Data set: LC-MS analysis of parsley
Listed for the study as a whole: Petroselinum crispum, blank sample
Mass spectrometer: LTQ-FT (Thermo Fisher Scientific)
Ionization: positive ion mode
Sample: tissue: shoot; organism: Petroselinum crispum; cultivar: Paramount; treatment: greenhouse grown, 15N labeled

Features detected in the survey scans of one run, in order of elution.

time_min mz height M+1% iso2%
43.88 492.208 6.9e4 25 -
43.88 348.202 6.4e4 15 -
43.88 475.218 6.1e4 27 -
43.88 467.249 2.7e4 20 -
43.88 542.260 2.5e4 24 -
43.92 501.233 5.3e4 23 50
43.92 592.224 3.8e4 25 -
43.92 433.113 2.8e4 - -
43.92 721.248 2.6e4 - -
43.98 586.250 5.2e4 26 -
44.01 638.230 4.6e4 26 -
44.01 735.227 3.2e4 36 -
44.05 399.165 3.1e4 26 -
44.05 716.407 2.4e4 36 -
44.08 538.229 6.3e4 24 -
44.08 339.108 2.5e4 - -
44.11 475.153 2.9e4 - -
44.14 504.302 4.2e4 23 -
44.14 685.401 3.1e4 33 -
44.18 705.360 2.6e4 - -
44.21 592.337 6.8e4 - -
44.21 509.223 4.0e4 20 -
44.21 435.129 2.7e4 36 -
44.24 529.268 9.8e4 23 -
44.24 585.234 8.0e4 21 -
44.24 539.343 5.2e4 37 -
44.24 346.186 2.9e4 - -
44.24 650.013 2.6e4 - -
44.27 581.151 1.2e5 29 6
44.27 366.098 5.4e4 22 -
44.27 591.359 3.4e4 36 -
44.30 622.383 9.3e4 28 -
44.30 559.315 3.4e4 31 -
44.34 615.282 1.0e5 24 -
44.34 611.161 7.1e4 24 -
44.34 666.392 6.6e4 28 -
44.34 423.129 6.1e4 21 8
44.34 696.439 5.1e4 28 -
44.37 348.202 4.8e4 - -
44.37 757.198 3.7e4 40 -
44.37 637.141 3.1e4 - -
44.37 790.350 2.5e4 44 -
44.40 207.102 3.4e4 - -
44.40 667.151 2.3e4 44 -
44.43 699.266 6.0e4 36 9
44.46 371.209 4.1e4 22 -
44.46 581.582 3.0e4 - -
44.46 526.194 2.9e4 - -
44.46 590.339 2.8e4 25 -
44.46 649.998 2.7e4 - -
44.50 715.276 4.2e4 39 -
44.53 353.199 1.0e5 13 -
44.53 416.268 7.8e4 19 -
44.53 727.209 7.6e4 36 -
44.53 550.326 3.1e4 - -
44.53 650.016 2.9e4 - -
44.56 481.205 9.2e4 20 10
44.56 371.210 5.2e4 17 -
44.59 697.162 6.0e4 33 -
44.59 611.234 3.8e4 44 -
44.59 581.613 3.7e4 - -
44.59 650.032 3.3e4 - -
44.62 488.307 7.2e4 24 -
44.62 659.183 3.8e4 22 -
44.62 526.220 3.5e4 - -
44.62 613.918 2.6e4 - -
44.62 639.260 2.5e4 - -
44.65 401.181 5.5e4 20 -
44.65 479.104 2.4e4 - -
44.68 478.156 1.0e5 27 -
44.68 677.193 8.2e4 28 -
44.68 497.114 6.7e4 20 -
44.68 739.205 4.4e4 40 -
44.71 511.252 1.2e5 17 -
44.71 518.354 7.8e4 20 -
44.71 633.240 6.0e4 - -
44.75 526.208 3.7e4 - -
44.75 690.642 2.7e4 - -
44.78 482.260 4.3e4 21 -
44.78 685.401 3.6e4 33 -
44.78 581.593 3.6e4 - -
44.78 685.199 2.4e4 - -
44.78 736.679 2.4e4 - -
44.81 465.234 9.8e4 19 -
44.81 389.181 7.7e4 20 -
44.81 622.199 5.4e4 33 -
44.84 550.323 4.4e4 26 -
44.84 581.602 3.9e4 - -
44.84 543.172 2.9e4 - -
44.88 482.224 7.6e4 21 -
44.88 1026.551 5.2e4 54 -
44.88 526.213 3.6e4 - -
44.88 650.025 3.3e4 - -
44.91 526.229 2.4e4 - -
44.93 537.328 3.1e4 33 -
44.93 475.218 2.8e4 30 84
44.96 814.213 1.0e5 23 7
44.96 476.213 1.0e5 23 -
44.96 573.295 7.0e4 32 -
44.96 659.309 4.6e4 33 -
44.96 636.363 4.2e4 26 -
44.96 608.315 3.8e4 24 -
44.96 666.410 3.4e4 24 -
44.99 585.331 1.1e5 24 -
44.99 629.261 5.8e4 21 -
44.99 752.262 3.1e4 33 -
45.03 511.145 4.3e4 27 -
45.03 485.129 3.0e4 - -
45.06 648.214 4.9e4 26 -
45.10 506.224 7.7e4 23 -
45.13 697.365 3.8e4 - -
45.16 637.141 5.9e4 27 -
45.16 701.396 4.6e4 38 -
45.16 581.591 2.5e4 - -
45.20 699.381 6.5e4 - -
45.20 611.161 3.1e4 28 -
45.23 348.202 9.4e4 15 -
45.23 569.187 4.1e4 26 -
45.23 695.123 2.9e4 36 -
45.23 699.281 2.7e4 47 -
45.23 594.352 2.7e4 22 -
45.26 520.203 8.8e4 27 -
45.26 430.265 3.3e4 - -
45.30 425.235 5.6e4 29 -
45.30 427.160 5.6e4 18 -
45.30 444.187 4.3e4 17 -
45.30 523.348 3.0e4 21 -
45.30 453.116 2.7e4 - -
45.30 540.375 2.5e4 - -
45.33 505.337 4.1e4 27 -
45.33 473.202 2.4e4 - -
45.36 467.285 1.0e5 25 -
45.36 882.361 3.3e4 - -
45.36 702.261 3.0e4 35 -
45.36 736.705 2.4e4 - -
45.39 865.335 1.1e5 38 -
45.39 581.610 3.4e4 - -
45.42 415.160 9.6e4 20 -
45.42 862.299 9.3e4 38 -
45.42 581.595 5.3e4 - -
45.42 526.206 4.7e4 - -
45.42 308.105 4.0e4 - -
45.42 480.450 3.5e4 - -
45.42 552.515 3.0e4 - -
45.42 736.681 3.0e4 - -
45.42 771.402 2.5e4 47 -
45.42 409.274 2.3e4 - -
45.45 903.315 8.0e4 40 -
45.45 724.231 5.4e4 32 -
45.45 690.646 4.0e4 - -
45.45 920.341 3.3e4 43 -
45.45 652.282 2.6e4 - -
45.45 636.214 2.3e4 - -
45.47 460.294 1.1e5 20 -
45.47 661.162 9.2e4 33 -
45.47 479.104 6.5e4 17 -
45.47 526.211 5.2e4 - -
45.47 453.192 4.3e4 - -
45.47 480.454 3.5e4 - -
45.47 552.521 3.4e4 - -
45.47 538.141 2.9e4 - -
45.47 442.021 2.3e4 - -
45.50 651.157 1.1e5 35 -
45.50 739.267 6.3e4 32 -
45.50 581.617 6.0e4 - -
45.50 526.222 6.0e4 - -
45.50 650.036 5.7e4 - -
45.50 290.087 5.4e4 - -
45.50 613.923 4.7e4 - -
45.50 480.468 4.0e4 - -
45.50 552.533 3.8e4 - -
45.50 377.087 3.4e4 - -
45.50 515.125 3.1e4 - -
45.50 519.135 2.6e4 - -
45.50 1312.382 2.3e4 - -
45.53 415.236 8.7e4 18 -
45.53 249.061 8.3e4 - -
45.53 432.255 6.1e4 38 -
45.53 581.626 5.5e4 - -
45.53 526.233 4.6e4 - -
45.53 437.218 3.2e4 - -
45.53 803.210 3.2e4 - -
45.53 432.245 3.2e4 - -
45.53 451.064 2.8e4 - -
45.56 487.276 9.7e4 28 -
45.56 271.081 8.3e4 17 -
45.56 573.167 7.1e4 16 -
45.56 631.209 7.0e4 26 -
45.56 562.381 6.9e4 - -
45.56 555.279 6.5e4 44 -
45.56 537.146 3.9e4 - -
45.56 577.177 3.5e4 - -
45.56 565.120 3.4e4 - -
45.56 395.098 3.4e4 - -
45.56 458.166 3.4e4 - -
45.56 861.252 3.2e4 33 -
45.56 183.086 2.9e4 - -
45.59 289.092 1.2e5 17 -
45.59 488.167 8.0e4 - -
45.59 1295.356 3.5e4 64 -
45.59 341.138 3.3e4 - -
45.59 488.155 3.2e4 - -
45.59 534.323 3.1e4 - -
45.59 906.364 3.0e4 - -
45.59 819.262 2.9e4 - -
45.59 525.232 2.7e4 - -
45.59 1353.399 2.4e4 94 -
45.59 488.187 2.3e4 - -
45.62 617.321 1.0e5 25 -
45.62 471.141 7.5e4 - -
45.62 629.358 5.2e4 - -
45.62 509.106 3.9e4 - -
45.62 595.188 3.8e4 42 -
45.62 361.095 3.3e4 - -
45.62 249.059 3.0e4 - -
45.62 307.094 2.8e4 - -
45.62 504.291 2.7e4 46 -
45.62 850.003 2.6e4 - -
45.65 696.439 7.3e4 31 -
45.65 433.113 6.4e4 - -
45.65 690.634 3.9e4 - -
45.65 736.675 3.8e4 - -
45.65 493.132 2.9e4 - -
45.65 566.127 2.8e4 - -
45.65 673.288 2.7e4 - -
45.65 442.014 2.4e4 - -
45.68 516.208 1.2e5 21 -
45.68 581.584 5.6e4 - -
45.68 650.008 5.3e4 - -
45.68 613.893 4.0e4 - -
45.68 553.287 2.9e4 - -
45.68 680.390 2.9e4 - -
45.71 425.235 2.6e4 - -
45.74 271.060 2.3e4 - -
45.77 522.292 4.2e4 28 -
45.77 113.033 3.6e4 - -
45.81 1129.190 4.1e4 - -
45.81 690.645 3.2e4 - -
45.81 736.688 2.9e4 - -
45.84 415.161 7.3e4 - -
45.84 650.047 4.8e4 - -
45.84 271.060 3.5e4 - -
45.84 480.474 3.2e4 - -
45.84 1105.049 2.6e4 - -
45.84 567.532 2.4e4 - -
45.87 450.198 1.2e5 22 -
45.87 566.173 5.7e4 - -
45.87 113.033 3.5e4 - -
45.87 526.206 3.4e4 - -
45.90 671.257 8.8e4 34 -
45.90 526.228 5.0e4 - -
45.90 650.039 4.1e4 - -
45.90 1381.289 3.2e4 - -
45.93 581.618 5.1e4 - -
45.93 613.929 3.5e4 - -
45.93 688.283 3.3e4 36 -
45.93 690.659 3.1e4 - -
45.93 436.218 3.0e4 - -
45.93 697.200 2.7e4 47 -
45.93 997.323 2.6e4 - -
45.96 526.220 3.7e4 - -
45.96 1130.197 3.0e4 - -
45.96 480.462 2.9e4 - -
46.03 482.260 3.8e4 25 -
46.03 523.349 3.3e4 23 -
46.03 690.634 2.5e4 - -
46.06 484.276 4.2e4 23 -
46.06 650.010 3.6e4 - -
46.06 526.201 3.4e4 - -
46.06 613.899 2.8e4 - -
46.06 736.676 2.7e4 - -
46.06 552.510 2.6e4 - -
46.06 1104.994 2.3e4 - -
46.09 371.207 6.8e4 18 -
46.09 484.240 5.1e4 20 -
46.09 681.168 3.4e4 42 -
46.12 526.201 2.8e4 - -
46.15 475.218 3.7e4 19 -
46.15 725.158 3.3e4 27 -
46.18 783.200 5.6e4 50 -
46.18 474.292 5.5e4 24 -
46.18 609.219 4.6e4 35 -
46.18 903.222 3.1e4 44 -
46.21 993.290 1.2e5 49 17
46.21 611.235 8.4e4 36 6
46.21 873.211 5.3e4 34 -
46.21 717.314 3.7e4 37 -
46.21 506.224 3.5e4 24 -
46.21 628.262 3.4e4 28 -
46.24 661.347 5.4e4 34 -
46.24 477.284 2.7e4 - -
46.24 724.416 2.4e4 41 -
46.26 874.300 6.1e4 33 -
46.26 581.604 4.8e4 - -
46.26 803.241 3.8e4 36 -
46.26 650.026 3.7e4 - -
46.26 552.524 2.9e4 - -
46.26 736.694 2.8e4 - -
46.26 446.158 2.3e4 - -
46.29 442.255 6.7e4 - -
46.29 411.129 6.5e4 22 -
46.29 503.192 3.7e4 28 -
46.29 857.273 3.2e4 41 -
46.29 1381.254 2.9e4 - -
46.29 771.403 2.8e4 40 -
46.29 1105.018 2.5e4 - -
46.32 599.305 6.2e4 30 -
46.32 462.234 5.1e4 20 -
46.32 606.407 4.1e4 36 -
46.32 467.286 3.9e4 29 -
46.32 183.086 2.9e4 - -
46.32 677.194 2.8e4 36 -
46.32 480.459 2.4e4 - -
46.34 497.219 1.2e5 18 -
46.34 526.215 4.6e4 - -
46.34 699.282 4.3e4 31 -
46.34 480.454 2.9e4 - -
46.34 883.253 2.8e4 43 -
46.34 578.345 2.4e4 26 -
46.34 503.322 2.4e4 - -
46.37 459.263 6.6e4 16 -
46.37 1023.301 6.2e4 44 17
46.37 481.245 4.6e4 - -
46.37 463.124 4.0e4 27 -
46.40 504.321 1.2e5 20 -
46.40 531.302 3.3e4 28 -
46.40 476.268 2.5e4 49 29
46.40 441.244 2.4e4 - -
46.44 650.013 3.7e4 - -
46.44 613.903 3.2e4 - -
46.44 690.640 2.8e4 - -
46.44 736.678 2.6e4 - -
46.44 595.132 2.5e4 - -
46.47 596.153 4.8e4 17 -
46.50 545.188 2.5e4 - -
46.54 562.214 7.6e4 24 -
46.54 699.381 4.2e4 - -
46.54 1065.312 4.1e4 51 13
46.60 612.251 7.9e4 33 -
46.60 589.192 6.1e4 34 7
46.60 425.093 4.1e4 16 -
46.60 624.230 3.3e4 30 -
46.64 307.102 9.7e4 - -
46.64 770.458 7.0e4 38 -
46.64 903.222 3.8e4 40 -
46.64 430.135 3.8e4 22 -
46.64 183.086 2.7e4 - -
46.67 399.215 4.3e4 21 -
46.67 651.156 3.5e4 - -
46.70 862.466 4.2e4 54 16
46.73 813.210 9.5e4 37 9
46.73 845.440 5.5e4 46 16
46.73 388.160 2.9e4 24 -
46.76 508.239 6.1e4 20 -
46.76 1261.313 3.8e4 68 33
46.76 650.054 2.7e4 - -
46.79 1291.324 2.6e4 70 -
46.82 581.629 3.3e4 - -
46.85 480.469 2.3e4 - -
46.89 538.359 3.6e4 33 -
46.89 503.322 2.4e4 - -
46.89 553.287 2.3e4 41 -
46.93 581.608 3.0e4 - -
46.96 581.589 3.3e4 - -
46.96 480.446 2.5e4 - -
46.99 434.203 9.2e4 21 -
46.99 526.216 3.7e4 - -
46.99 613.916 3.0e4 - -
46.99 690.653 2.5e4 - -
46.99 650.434 2.5e4 32 -
46.99 552.526 2.4e4 - -
46.99 1381.263 2.4e4 - -
47.02 643.331 4.6e4 25 -
47.02 581.603 3.7e4 - -
47.02 518.318 3.4e4 27 -
47.02 650.027 3.1e4 - -
47.02 526.210 2.8e4 - -
47.02 736.696 2.7e4 - -
47.02 594.277 2.5e4 - -
47.02 480.459 2.4e4 - -
47.05 523.349 4.0e4 45 -
47.09 736.717 2.7e4 - -
47.09 481.228 2.5e4 - -
47.11 548.347 9.4e4 24 -
47.11 498.255 8.3e4 19 -
47.11 597.182 7.1e4 33 -
47.11 581.623 4.4e4 - -
47.11 526.227 4.2e4 - -
47.11 650.043 4.2e4 - -
47.11 613.930 3.5e4 - -
47.11 525.271 3.5e4 19 -
47.11 480.470 3.3e4 - -
47.11 449.108 2.9e4 - -
47.11 503.289 2.5e4 - -
47.11 729.277 2.4e4 46 -
47.14 592.355 1.2e5 26 -
47.14 339.092 4.5e4 - -
47.14 581.637 4.1e4 - -
47.14 526.244 4.0e4 - -
47.14 520.288 2.7e4 - -
